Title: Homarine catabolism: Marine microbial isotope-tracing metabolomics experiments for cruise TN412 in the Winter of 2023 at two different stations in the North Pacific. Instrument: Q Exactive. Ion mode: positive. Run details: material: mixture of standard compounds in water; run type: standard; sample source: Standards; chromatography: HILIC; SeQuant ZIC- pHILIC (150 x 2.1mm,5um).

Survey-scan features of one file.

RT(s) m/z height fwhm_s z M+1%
1393 144.052 3.0e4 29 - -
1393 604.895 3.0e4 94 - -
1394 168.044 9.7e4 80 - -
1394 92.542 2.4e4 24 - -
1395 142.002 1.3e5 34 - -
1395 475.935 4.2e4 16 1 48
1395 101.060 3.1e4 22 - -
1395 606.893 2.7e4 24 - -
1396 318.112 1.1e5 586 - -
1396 236.953 5.7e4 4 - -
1396 97.076 4.1e4 6 - -
1396 127.075 2.7e4 64 - -
1396 130.086 2.4e4 45 - -
1396 98.061 2.3e4 8 - -
1396 103.087 2.2e4 10 - -
1396 160.097 2.2e4 29 - -
1397 87.092 1.1e5 6 - -
1397 111.092 5.9e4 5 - -
1397 69.045 5.2e4 7 - -
1397 104.107 5.1e4 4 - -
1397 100.040 2.6e4 37 - -
1397 73.077 2.6e4 7 - -
1397 240.986 2.6e4 9 - -
1397 96.958 2.3e4 29 - -
1398 99.041 5.5e4 46 - -
1398 504.913 2.5e4 29 - -
1399 218.003 7.0e4 49 - -
1399 217.006 6.7e4 46 - -
1399 329.964 3.5e4 58 - -
1399 208.967 3.0e4 30 - -
1400 83.038 8.7e4 19 - -
1400 289.000 2.4e4 25 - -
1400 194.987 2.3e4 44 - -
1403 140.997 4.3e4 39 - -
1403 197.995 4.2e4 32 - -
1403 144.031 3.8e4 94 - -
1403 176.026 1.0e5 72 - -
1404 142.054 1.2e5 287 - -
1404 160.004 4.5e4 19 - -
1404 161.013 2.8e4 43 - -
